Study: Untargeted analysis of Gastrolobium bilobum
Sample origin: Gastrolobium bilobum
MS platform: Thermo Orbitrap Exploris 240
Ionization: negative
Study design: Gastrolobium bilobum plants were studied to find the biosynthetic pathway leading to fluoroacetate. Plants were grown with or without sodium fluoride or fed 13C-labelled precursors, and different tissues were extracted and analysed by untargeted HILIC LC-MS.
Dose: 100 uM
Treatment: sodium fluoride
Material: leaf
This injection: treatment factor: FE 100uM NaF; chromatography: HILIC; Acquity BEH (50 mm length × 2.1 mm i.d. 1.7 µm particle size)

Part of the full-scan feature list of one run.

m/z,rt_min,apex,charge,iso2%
434.8644,2.29,1.1e5,-,-
294.9275,2.29,9.4e4,-,-
387.8460,2.29,8.8e4,-,-
408.8807,2.29,8.3e4,-,-
235.9029,2.29,8.2e4,-,-
246.9878,2.29,6.4e4,-,-
254.9132,2.29,6.4e4,-,-
335.0386,2.29,6.0e4,-,-
227.9368,2.29,5.7e4,-,-
98.9738,2.29,5.6e4,-,-
444.8195,2.29,1.7e5,-,-
249.9423,2.29,1.3e5,-,-
142.9446,2.29,6.3e4,-,-
224.8036,2.29,5.8e4,-,-
646.7865,2.29,5.2e4,-,-
210.9625,2.30,4.9e5,-,-
196.9762,2.30,1.9e5,-,-
207.0146,2.30,1.8e5,-,-
192.0231,2.30,1.7e5,-,-
182.0129,2.30,1.1e5,-,-
346.8427,2.30,9.3e4,-,-
134.0177,2.30,6.1e4,-,-
597.7983,2.30,6.0e4,-,-
331.9479,2.30,6.8e4,-,-
193.9077,2.30,6.3e4,-,-
466.8014,2.30,5.9e4,-,-
392.8705,2.30,5.4e4,-,-
157.9314,2.30,1.0e5,-,-
267.9528,2.30,1.0e5,-,-
360.8808,2.30,8.0e4,-,-
141.9365,2.30,6.6e4,-,-
564.7787,2.30,6.5e4,-,-
317.0102,2.30,6.5e4,-,-
460.9465,2.30,6.1e4,-,-
216.9284,2.30,3.1e5,-,-
135.0299,2.30,1.2e5,-,-
231.9194,2.30,1.1e5,-,-
193.0262,2.30,6.9e4,-,-
332.9856,2.30,6.0e4,-,-
362.8754,2.31,6.0e5,1,8
231.9164,2.31,1.7e5,-,-
185.9474,2.31,1.5e5,-,-
391.8712,2.31,1.2e5,-,-
189.9403,2.31,7.3e4,-,-
316.8533,2.31,6.3e4,-,-
294.8713,2.31,1.2e5,-,-
355.0460,2.31,5.5e4,-,-
368.8248,2.31,5.3e4,-,-
143.9520,2.31,9.2e4,-,-
198.9179,2.31,7.0e4,-,-
146.0347,2.31,5.9e4,-,-
254.0518,2.31,3.9e5,1,-
68.9958,2.31,7.6e4,-,-
264.8819,2.32,1.0e5,-,-
333.0595,2.32,2.4e5,1,-
248.9219,2.32,1.6e5,-,-
332.8693,2.32,6.1e4,-,-
299.9192,2.33,1.7e5,-,-
218.9653,2.33,1.4e5,-,-
305.0491,2.33,1.4e5,-,-
305.0127,2.33,7.3e4,-,-
266.8823,2.33,6.4e4,-,-
159.8868,2.33,5.8e4,-,-
254.0154,2.33,2.0e5,-,-
232.9446,2.33,8.1e4,-,-
236.0048,2.33,6.6e4,-,-
203.0198,2.33,2.6e5,-,-
146.9660,2.33,1.3e5,-,-
226.9965,2.34,1.5e5,-,-
93.0079,2.34,4.8e5,-,-
66.0098,2.34,1.1e5,-,-
391.0399,2.34,7.9e4,-,-
371.0061,2.34,7.3e4,-,-
309.0794,2.34,6.3e4,-,-
361.0513,2.34,6.2e4,-,-
271.0814,2.34,2.3e5,-,-
154.0622,2.34,1.4e5,-,-
131.0826,2.35,2.8e5,-,-
319.0347,2.35,1.4e5,-,-
393.2217,2.35,1.2e5,-,-
445.1931,2.35,7.9e4,-,-
99.0088,2.35,6.1e4,-,-
237.0252,2.35,5.9e4,-,-
174.1014,2.35,5.7e4,-,-
89.0244,2.35,4.9e5,-,-
241.0918,2.35,3.8e5,-,-
149.0455,2.35,3.3e5,-,-
163.0612,2.35,1.9e5,-,-
347.2161,2.35,1.5e5,-,-
259.0435,2.35,1.1e5,-,-
219.0147,2.35,8.9e4,-,-
369.1980,2.35,7.0e4,-,-
276.0336,2.35,6.4e4,-,-
161.0456,2.35,5.7e4,-,-
273.0292,2.35,5.4e4,-,-
387.0221,2.35,5.4e4,-,-
229.0089,2.35,5.3e4,-,-
93.0078,2.35,4.2e5,-,-
293.0633,2.35,1.2e5,-,-
182.9994,2.35,9.9e4,-,-
321.0351,2.35,8.7e4,-,-
227.0544,2.35,6.5e4,-,-
219.1099,2.35,6.3e4,-,-
323.0307,2.35,5.2e4,-,-
275.0297,2.35,7.2e4,-,-
146.9234,2.36,2.9e5,-,-
129.9758,2.36,6.1e4,-,-
68.9959,2.36,1.2e5,-,-
227.0601,2.36,7.3e4,-,-
199.0068,2.36,5.6e4,-,-
266.8823,2.36,7.2e4,-,-
348.8211,2.37,6.8e4,-,-
130.9396,2.37,1.3e5,-,-
408.8465,2.37,1.1e5,-,-
132.9352,2.37,6.7e4,-,-
108.9356,2.37,6.0e4,-,-
235.9261,2.37,3.1e5,-,-
148.9390,2.37,2.4e5,-,-
102.9336,2.37,2.0e5,-,-
209.9190,2.37,1.4e5,-,-
150.9345,2.37,1.1e5,-,-
285.9086,2.37,1.0e5,-,-
104.9290,2.37,8.2e4,-,-
351.8675,2.37,7.9e4,-,-
359.8452,2.37,6.6e4,-,-
162.8934,2.37,6.3e4,-,-
392.8375,2.37,6.2e4,-,-
330.8299,2.37,5.7e4,-,-
340.8597,2.37,6.2e5,1,74
148.9188,2.37,3.8e5,-,-
338.8591,2.37,2.9e5,-,-
344.8509,2.37,1.5e5,-,-
488.7888,2.37,1.2e5,-,-
490.7852,2.37,1.2e5,-,-
196.9219,2.37,1.1e5,-,-
357.8496,2.37,8.2e4,-,-
262.9117,2.37,7.2e4,-,-
346.8253,2.37,7.2e4,-,-
335.8910,2.37,7.0e4,-,-
142.8967,2.37,6.9e4,-,-
150.9164,2.37,6.1e4,-,-
211.9145,2.37,6.0e4,-,-
410.8424,2.37,6.0e4,-,-
260.9163,2.37,1.6e5,-,-
198.8949,2.38,1.0e5,-,-
486.7895,2.38,6.3e4,-,-
388.8416,2.38,6.1e4,-,-
188.8877,2.38,5.2e4,-,-
200.8904,2.38,5.3e4,-,-
159.8868,2.39,1.0e5,-,-
193.9267,2.39,6.7e4,-,-
100.9049,2.39,6.2e4,-,-
191.9322,2.39,5.5e4,-,-
328.9038,2.39,8.6e4,-,-
406.8466,2.39,7.8e4,-,-
161.8846,2.40,6.2e4,-,-
240.8708,2.40,5.5e4,-,-
100.9047,2.40,5.7e4,-,-
192.0595,2.41,9.4e4,-,-
232.9444,2.41,5.7e4,-,-
229.0090,2.41,5.8e4,-,-
136.8631,2.41,4.9e5,-,-
89.0244,2.41,4.7e5,-,-
138.8602,2.41,9.3e4,-,-
264.8819,2.42,9.2e4,-,-
182.9778,2.42,1.2e5,-,-
100.9047,2.42,5.4e4,-,-
276.0338,2.43,5.4e4,-,-
248.9604,2.43,6.1e4,-,-
164.9570,2.43,1.0e5,-,-
196.8943,2.43,9.9e4,-,-
227.0598,2.44,6.6e4,-,-
326.9034,2.44,1.6e5,-,-
100.9050,2.44,6.7e4,-,-
168.9894,2.44,5.8e4,-,-
193.9267,2.44,5.7e4,-,-
224.8035,2.45,5.6e4,-,-
394.8907,2.45,1.1e5,-,-
232.7639,2.45,7.0e4,-,-
98.9068,2.45,1.5e5,-,-
228.9792,2.45,6.7e4,-,-
155.8742,2.45,6.1e4,-,-
258.9159,2.45,2.5e5,-,-
335.8620,2.45,7.2e4,-,-
145.9418,2.45,6.3e4,-,-
210.8841,2.45,6.0e4,-,-
344.9790,2.46,7.2e4,-,-
388.8743,2.46,5.4e4,-,-
189.9315,2.46,1.6e5,-,-
129.9758,2.46,1.3e5,-,-
146.9660,2.46,5.3e5,-,-
404.8463,2.46,9.9e4,-,-
146.9386,2.46,6.6e5,-,-
68.9960,2.46,1.3e5,-,-
242.9436,2.46,5.6e4,-,-
132.9918,2.47,5.5e5,-,-
89.0244,2.47,4.9e5,-,-
197.9631,2.47,1.6e5,-,-
349.8671,2.47,6.1e4,-,-
320.8866,2.47,7.7e4,-,-
